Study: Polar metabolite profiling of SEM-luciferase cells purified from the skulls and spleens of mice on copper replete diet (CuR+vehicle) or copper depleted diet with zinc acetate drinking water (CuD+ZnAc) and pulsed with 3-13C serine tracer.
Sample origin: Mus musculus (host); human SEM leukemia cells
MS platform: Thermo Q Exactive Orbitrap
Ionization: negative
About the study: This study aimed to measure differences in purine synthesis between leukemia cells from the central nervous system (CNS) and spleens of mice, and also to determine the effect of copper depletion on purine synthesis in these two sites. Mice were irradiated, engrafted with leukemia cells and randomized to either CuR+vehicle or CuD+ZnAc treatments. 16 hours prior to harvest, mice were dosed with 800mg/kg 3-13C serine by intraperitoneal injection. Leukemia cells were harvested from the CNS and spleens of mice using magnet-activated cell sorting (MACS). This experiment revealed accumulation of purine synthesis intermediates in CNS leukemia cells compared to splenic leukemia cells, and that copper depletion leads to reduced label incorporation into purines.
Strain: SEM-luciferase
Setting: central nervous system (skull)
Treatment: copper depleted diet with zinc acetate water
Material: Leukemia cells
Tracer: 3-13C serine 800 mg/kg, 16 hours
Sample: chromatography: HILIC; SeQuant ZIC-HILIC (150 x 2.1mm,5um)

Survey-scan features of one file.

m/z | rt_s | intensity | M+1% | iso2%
121.052 | 79 | 5.6e5 | - | -
145.052 | 79 | 5.6e5 | - | -
130.042 | 79 | 5.1e5 | - | -
157.052 | 79 | 4.9e5 | - | -
134.036 | 79 | 4.6e5 | - | -
159.068 | 79 | 4.1e5 | - | -
175.063 | 79 | 4.0e5 | - | -
133.052 | 79 | 3.9e5 | - | -
177.079 | 79 | 3.3e5 | - | -
189.079 | 79 | 3.2e5 | - | -
122.036 | 79 | 3.1e5 | - | -
198.079 | 79 | 3.0e5 | - | -
118.041 | 79 | 3.0e5 | - | -
162.068 | 79 | 2.9e5 | - | -
210.079 | 79 | 2.8e5 | - | -
186.079 | 79 | 2.8e5 | - | -
144.057 | 79 | 2.6e5 | - | -
214.074 | 79 | 2.5e5 | - | -
202.074 | 79 | 2.5e5 | - | -
160.052 | 79 | 2.4e5 | - | -
232.925 | 79 | 2.2e5 | - | -
241.085 | 79 | 1.7e5 | - | -
145.984 | 79 | 1.7e5 | - | -
337.186 | 79 | 1.5e5 | - | -
135.068 | 79 | 1.5e5 | - | -
196.063 | 79 | 1.4e5 | - | -
255.102 | 79 | 1.3e5 | - | -
409.168 | 79 | 1.3e5 | - | -
217.073 | 79 | 1.2e5 | - | -
107.045 | 79 | 1.2e5 | - | -
169.052 | 79 | 1.1e5 | - | -
244.907 | 81 | 3.7e5 | - | -
125.900 | 82 | 2.4e5 | - | -
294.905 | 85 | 2.6e5 | - | -
184.969 | 86 | 3.3e5 | - | -
132.057 | 88 | 3.7e6 | - | -
107.037 | 88 | 3.6e6 | - | -
145.052 | 88 | 2.0e6 | - | -
171.068 | 88 | 1.9e6 | - | -
121.052 | 88 | 1.7e6 | - | -
163.063 | 88 | 1.6e6 | - | -
159.068 | 88 | 1.5e6 | - | -
148.052 | 88 | 1.5e6 | - | -
157.052 | 88 | 1.3e6 | - | -
133.052 | 88 | 1.3e6 | - | -
131.036 | 88 | 1.2e6 | - | -
134.036 | 88 | 1.2e6 | - | -
175.063 | 88 | 1.2e6 | - | -
130.041 | 88 | 1.1e6 | - | -
122.036 | 88 | 9.2e5 | - | -
136.052 | 88 | 8.7e5 | - | -
198.079 | 88 | 8.6e5 | - | -
120.057 | 88 | 7.6e5 | - | -
187.063 | 88 | 7.1e5 | - | -
162.068 | 88 | 6.5e5 | - | -
202.074 | 88 | 6.5e5 | - | -
150.068 | 88 | 6.2e5 | - | -
173.083 | 88 | 6.0e5 | - | -
201.078 | 88 | 5.2e5 | - | -
185.083 | 88 | 4.4e5 | - | -
184.063 | 88 | 4.2e5 | - | -
105.046 | 88 | 4.2e5 | - | -
173.047 | 88 | 4.0e5 | - | -
108.021 | 88 | 3.8e5 | - | -
119.025 | 88 | 3.6e5 | - | -
121.041 | 88 | 3.5e5 | - | -
135.971 | 88 | 2.8e5 | - | -
124.052 | 88 | 2.8e5 | - | -
123.057 | 88 | 2.6e5 | - | -
138.942 | 88 | 2.6e5 | - | -
135.057 | 88 | 2.5e5 | - | -
199.063 | 88 | 2.3e5 | - | -
232.925 | 88 | 2.3e5 | - | -
138.068 | 88 | 2.3e5 | - | -
215.094 | 88 | 2.2e5 | - | -
226.110 | 88 | 1.5e5 | - | -
230.011 | 88 | 1.4e5 | - | -
185.047 | 88 | 1.3e5 | - | -
143.036 | 88 | 1.3e5 | - | -
168.009 | 88 | 1.2e5 | - | -
217.109 | 88 | 1.1e5 | - | -
194.941 | 88 | 1.1e5 | - | -
125.901 | 90 | 2.6e5 | - | -
206.951 | 93 | 1.6e5 | - | -
295.886 | 96 | 1.8e5 | - | -
183.000 | 96 | 1.3e5 | - | -
226.997 | 99 | 2.4e5 | - | -
810.535 | 100 | 1.6e6 | 53 | -
462.258 | 100 | 1.1e6 | 51 | -
812.550 | 100 | 9.1e5 | 58 | 26
773.540 | 100 | 8.1e5 | 69 | -
775.556 | 100 | 8.0e5 | - | -
461.251 | 100 | 7.7e5 | 52 | -
838.568 | 100 | 6.9e5 | 60 | -
771.525 | 100 | 5.8e5 | 59 | -
909.555 | 100 | 4.6e5 | 51 | -
797.540 | 100 | 4.1e5 | 49 | -
821.539 | 100 | 3.2e5 | 60 | -
913.587 | 100 | 2.8e5 | - | -
832.518 | 100 | 2.7e5 | - | -
475.266 | 100 | 2.2e5 | - | -
416.763 | 100 | 2.0e5 | - | -
134.974 | 100 | 1.4e5 | - | -
169.088 | 100 | 1.3e5 | - | -
135.946 | 101 | 4.1e6 | - | -
788.552 | 101 | 3.4e6 | 51 | 17
883.542 | 101 | 3.0e6 | 55 | -
747.523 | 101 | 2.9e6 | 54 | 15
834.535 | 101 | 2.1e6 | 60 | -
786.536 | 101 | 2.1e6 | 50 | -
861.557 | 101 | 1.1e6 | 64 | -
857.526 | 101 | 8.2e5 | 56 | -
865.510 | 101 | 7.0e5 | 66 | -
760.521 | 101 | 6.7e5 | 50 | -
769.509 | 101 | 5.7e5 | 64 | -
907.539 | 101 | 5.5e5 | 67 | -
819.524 | 101 | 5.5e5 | 46 | -
859.540 | 101 | 5.3e5 | 63 | -
745.508 | 101 | 4.6e5 | - | -
332.175 | 101 | 4.1e5 | - | -
534.304 | 101 | 3.3e5 | - | -
98.398 | 101 | 3.2e5 | - | -
808.518 | 101 | 3.1e5 | 55 | -
802.566 | 101 | 3.1e5 | - | -
465.306 | 101 | 2.3e5 | - | -
843.527 | 101 | 2.3e5 | - | -
174.017 | 101 | 1.9e5 | - | -
825.554 | 101 | 1.7e5 | - | -
856.518 | 101 | 1.7e5 | - | -
793.509 | 101 | 1.5e5 | - | -
484.307 | 102 | 1.1e6 | 23 | -
473.284 | 102 | 1.0e6 | 34 | -
393.770 | 102 | 4.9e5 | - | -
626.275 | 102 | 4.5e5 | - | -
911.571 | 102 | 4.4e5 | - | -
833.523 | 102 | 3.6e5 | - | -
784.520 | 102 | 3.5e5 | 59 | -
321.212 | 102 | 3.0e5 | - | -
945.363 | 102 | 2.7e5 | - | -
112.986 | 102 | 2.2e5 | - | -
158.127 | 102 | 1.8e5 | - | -
312.173 | 103 | 2.8e6 | - | -
654.306 | 103 | 2.0e6 | 27 | -
766.547 | 103 | 1.8e6 | 47 | -
750.551 | 103 | 1.2e6 | - | -
764.529 | 103 | 1.1e6 | 56 | -
337.313 | 103 | 5.8e5 | - | -
421.228 | 103 | 5.1e5 | - | -
776.560 | 103 | 4.6e5 | - | -
434.310 | 103 | 3.5e5 | - | -
365.344 | 103 | 3.3e5 | - | -
94.984 | 103 | 1.8e5 | - | -
844.578 | 104 | 1.9e6 | - | -
265.149 | 104 | 1.7e6 | 15 | -
368.072 | 104 | 1.5e6 | - | -
849.613 | 104 | 8.8e5 | - | -
384.058 | 104 | 7.8e5 | - | -
570.129 | 104 | 6.9e5 | - | -
284.260 | 104 | 6.3e5 | - | -
740.527 | 104 | 6.1e5 | - | -
894.592 | 104 | 5.8e5 | - | -
318.981 | 104 | 5.7e5 | - | -
327.234 | 104 | 5.4e5 | - | -
307.265 | 104 | 4.9e5 | - | -
738.512 | 104 | 4.9e5 | - | -
743.547 | 104 | 4.3e5 | 52 | -
282.281 | 104 | 4.0e5 | - | -
896.607 | 104 | 3.2e5 | - | -
362.971 | 104 | 2.8e5 | - | -
305.250 | 104 | 2.7e5 | - | -
367.232 | 104 | 2.3e5 | - | -
671.468 | 104 | 1.9e5 | - | -
449.250 | 104 | 1.8e5 | - | -
98.509 | 104 | 1.6e5 | - | -
364.988 | 105 | 3.4e6 | - | -
792.546 | 105 | 2.2e6 | 56 | -
309.281 | 105 | 1.8e6 | 20 | -
422.974 | 105 | 1.7e6 | - | -
275.980 | 105 | 1.7e6 | - | -
248.081 | 105 | 1.3e6 | 47 | -
260.993 | 105 | 1.1e6 | - | -
269.249 | 105 | 9.7e5 | - | -
297.244 | 105 | 9.4e5 | 28 | -
311.297 | 105 | 6.8e5 | - | -
312.292 | 105 | 6.3e5 | - | -
328.287 | 105 | 5.7e5 | - | -
867.565 | 105 | 5.1e5 | - | -
892.576 | 105 | 5.1e5 | 71 | -
486.996 | 105 | 4.5e5 | - | -
555.275 | 105 | 4.1e5 | - | -
243.180 | 105 | 3.9e5 | - | -
329.250 | 105 | 3.5e5 | - | -
352.287 | 105 | 3.4e5 | - | -
294.983 | 105 | 3.2e5 | - | -
367.266 | 105 | 3.0e5 | - | -
353.217 | 105 | 2.2e5 | - | -
870.594 | 107 | 2.5e6 | 46 | -
868.578 | 107 | 1.6e6 | 51 | -
279.234 | 107 | 1.5e6 | 22 | -
269.132 | 107 | 1.1e6 | - | -
268.984 | 107 | 1.0e6 | - | -
369.982 | 107 | 9.9e5 | - | -
447.136 | 107 | 7.8e5 | - | -
423.237 | 107 | 4.7e5 | - | -
179.018 | 107 | 4.4e5 | - | -
94.754 | 107 | 4.3e5 | - | -
352.323 | 107 | 4.0e5 | - | -
334.002 | 107 | 3.9e5 | - | -
379.210 | 107 | 3.0e5 | - | -
311.224 | 107 | 2.7e5 | - | -
724.531 | 107 | 2.6e5 | - | -
350.308 | 107 | 2.2e5 | - | -
265.030 | 108 | 3.2e6 | - | -
251.097 | 108 | 2.3e6 | - | -
391.026 | 108 | 2.1e6 | 19 | -
506.980 | 108 | 2.0e6 | - | -
253.218 | 108 | 1.4e6 | 27 | -
819.564 | 108 | 1.2e6 | - | -
279.161 | 108 | 1.0e6 | - | -
241.218 | 108 | 8.1e5 | - | -
388.062 | 108 | 6.5e5 | - | -
299.260 | 108 | 5.9e5 | - | -
574.133 | 108 | 5.4e5 | - | -
382.999 | 108 | 5.4e5 | - | -
456.965 | 108 | 5.4e5 | - | -
341.062 | 108 | 4.7e5 | - | -
826.565 | 108 | 4.0e5 | - | -
138.002 | 108 | 3.8e5 | - | -
828.581 | 108 | 3.7e5 | - | -
299.150 | 108 | 3.4e5 | - | -
94.113 | 108 | 3.3e5 | - | -
854.599 | 108 | 3.3e5 | - | -
331.266 | 108 | 3.2e5 | - | -
94.114 | 108 | 3.1e5 | - | -
762.515 | 108 | 3.0e5 | - | -
895.596 | 108 | 2.9e5 | - | -
156.996 | 108 | 2.6e5 | - | -
874.622 | 108 | 2.6e5 | - | -
806.595 | 108 | 2.5e5 | - | -
209.086 | 108 | 2.4e5 | - | -
571.131 | 108 | 2.4e5 | - | -
311.151 | 108 | 2.2e5 | - | -
846.594 | 109 | 3.3e6 | 55 | -
763.567 | 109 | 2.0e6 | 50 | 16
485.993 | 109 | 1.3e6 | - | -
798.255 | 109 | 1.2e6 | 49 | -
269.213 | 109 | 1.1e6 | 23 | -
271.229 | 109 | 9.0e5 | - | -
277.181 | 109 | 7.9e5 | - | -
350.017 | 109 | 7.3e5 | - | -
554.134 | 109 | 6.5e5 | - | -
193.160 | 109 | 5.9e5 | - | -
223.135 | 109 | 5.8e5 | - | -
409.986 | 109 | 5.5e5 | - | -
337.014 | 109 | 5.5e5 | - | -
671.389 | 109 | 5.4e5 | - | -
105.751 | 109 | 5.3e5 | - | -
816.544 | 109 | 5.0e5 | - | -
422.767 | 109 | 4.1e5 | - | -
830.596 | 109 | 3.8e5 | - | -
715.416 | 109 | 3.6e5 | - | -
229.959 | 109 | 3.5e5 | - | -
717.184 | 109 | 3.0e5 | - | -
759.444 | 109 | 2.5e5 | - | -
106.041 | 110 | 4.0e6 | - | -
842.563 | 110 | 2.0e6 | 54 | -
848.609 | 110 | 1.7e6 | - | -
132.057 | 110 | 1.7e6 | - | -
269.140 | 110 | 1.1e6 | - | -
239.130 | 110 | 9.1e5 | - | -
410.979 | 110 | 5.4e5 | - | -
768.555 | 110 | 4.7e5 | - | -
290.991 | 110 | 4.4e5 | - | -
137.036 | 110 | 3.5e5 | - | -
265.181 | 110 | 2.9e5 | - | -
182.029 | 110 | 2.8e5 | - | -
299.187 | 110 | 2.7e5 | - | -
152.985 | 110 | 2.7e5 | - | -
297.147 | 110 | 2.5e5 | - | -
110.036 | 110 | 2.5e5 | - | -
716.529 | 110 | 2.3e5 | - | -
243.017 | 111 | 1.9e6 | - | -
368.573 | 111 | 7.9e5 | - | -
314.952 | 111 | 4.5e5 | - | -
495.283 | 111 | 4.4e5 | - | -
482.757 | 111 | 4.2e5 | - | -
195.140 | 111 | 4.2e5 | - | -
390.241 | 111 | 3.3e5 | - | -
699.502 | 111 | 3.0e5 | - | -
341.208 | 111 | 2.8e5 | - | -
378.806 | 111 | 2.7e5 | - | -
417.253 | 111 | 2.3e5 | - | -
220.148 | 111 | 2.2e5 | - | -
240.034 | 112 | 1.2e6 | - | -
239.060 | 112 | 8.5e5 | - | -
426.989 | 112 | 5.6e5 | - | -
325.168 | 112 | 5.0e5 | - | -
154.996 | 112 | 4.3e5 | - | -
154.004 | 112 | 3.9e5 | - | -
132.930 | 112 | 3.7e5 | - | -
673.486 | 112 | 3.6e5 | - | -
422.960 | 114 | 7.3e5 | - | -
249.150 | 114 | 6.7e5 | - | -
627.363 | 114 | 4.7e5 | - | -
303.234 | 114 | 4.2e5 | - | -
856.613 | 114 | 3.3e5 | - | -
267.161 | 114 | 2.8e5 | - | -
226.004 | 114 | 2.5e5 | - | -
455.973 | 115 | 1.2e6 | - | -
456.975 | 115 | 1.2e6 | 23 | -
742.544 | 115 | 1.0e6 | - | -
866.561 | 115 | 7.5e5 | - | -
482.256 | 115 | 7.1e5 | - | -
227.017 | 115 | 5.5e5 | - | -
536.506 | 115 | 5.3e5 | - | -
539.309 | 115 | 4.5e5 | - | -
223.029 | 115 | 4.5e5 | - | -
507.983 | 115 | 3.9e5 | - | -
214.001 | 115 | 3.7e5 | - | -
537.510 | 115 | 3.2e5 | - | -
422.759 | 115 | 2.9e5 | - | -
353.201 | 115 | 2.8e5 | - | -
131.072 | 115 | 2.7e5 | - | -
129.031 | 115 | 2.4e5 | - | -
349.010 | 116 | 4.1e6 | - | -
381.013 | 116 | 3.6e6 | - | -
155.993 | 116 | 2.9e6 | - | -
276.988 | 116 | 1.9e6 | - | -
180.013 | 116 | 1.5e6 | - | -
212.003 | 116 | 1.0e6 | - | -
224.003 | 116 | 9.1e5 | - | -
456.941 | 116 | 7.3e5 | - | -
158.127 | 116 | 7.1e5 | - | -
394.008 | 116 | 5.8e5 | - | -
283.192 | 116 | 4.9e5 | - | -
295.156 | 116 | 4.8e5 | - | -
744.557 | 116 | 4.4e5 | - | -
91.717 | 116 | 3.0e5 | - | -
167.018 | 116 | 2.3e5 | - | -
818.561 | 117 | 2.2e6 | - | -
845.582 | 117 | 9.6e5 | - | -
244.009 | 117 | 9.2e5 | - | -
228.023 | 117 | 9.2e5 | - | -
185.969 | 117 | 8.9e5 | - | -
393.024 | 117 | 8.8e5 | - | -
349.979 | 117 | 8.7e5 | - | -
229.018 | 117 | 7.1e5 | - | -
350.985 | 117 | 7.0e5 | - | -
503.975 | 117 | 5.7e5 | - | -
277.145 | 117 | 5.6e5 | - | -
366.983 | 117 | 5.6e5 | - | -
154.997 | 117 | 5.2e5 | - | -
557.332 | 117 | 4.6e5 | - | -
425.376 | 117 | 4.2e5 | - | -
423.229 | 117 | 3.9e5 | - | -
313.240 | 117 | 3.9e5 | - | -
251.484 | 117 | 3.6e5 | - | -
336.013 | 117 | 3.3e5 | - | -
379.204 | 117 | 3.3e5 | - | -
639.902 | 117 | 3.3e5 | - | -
332.985 | 117 | 3.0e5 | - | -
478.295 | 117 | 2.6e5 | - | -
199.171 | 118 | 1.6e6 | 23 | -
420.035 | 118 | 1.5e6 | - | -
132.057 | 118 | 1.3e6 | - | -
480.311 | 118 | 7.0e5 | - | -
582.343 | 118 | 6.5e5 | - | -
352.983 | 118 | 6.4e5 | - | -
213.187 | 118 | 6.1e5 | - | -
285.208 | 118 | 5.6e5 | - | -
241.182 | 118 | 5.2e5 | - | -
458.972 | 118 | 5.1e5 | - | -
332.976 | 118 | 4.4e5 | - | -
514.674 | 118 | 4.4e5 | - | -
255.197 | 118 | 3.7e5 | - | -
873.610 | 118 | 3.4e5 | - | -
629.343 | 118 | 3.0e5 | - | -
313.176 | 118 | 2.9e5 | - | -
471.071 | 118 | 2.4e5 | - | -
408.982 | 119 | 2.3e6 | - | -
221.083 | 119 | 1.5e6 | - | -
416.949 | 119 | 9.2e5 | - | -
226.007 | 119 | 7.5e5 | - | -
270.208 | 119 | 5.6e5 | - | -
464.317 | 119 | 4.8e5 | - | -
215.166 | 119 | 4.5e5 | - | -
363.979 | 119 | 4.4e5 | - | -
305.020 | 119 | 4.4e5 | - | -
585.363 | 119 | 4.0e5 | - | -
153.990 | 119 | 3.8e5 | - | -
266.033 | 119 | 3.7e5 | - | -
323.170 | 119 | 3.3e5 | - | -
108.004 | 119 | 2.9e5 | - | -
591.945 | 119 | 2.7e5 | - | -
714.513 | 119 | 2.6e5 | - | -
210.041 | 120 | 1.0e6 | - | -
185.155 | 120 | 7.5e5 | - | -
209.155 | 120 | 6.3e5 | - | -
365.990 | 120 | 6.3e5 | - | -
545.319 | 120 | 5.0e5 | - | -
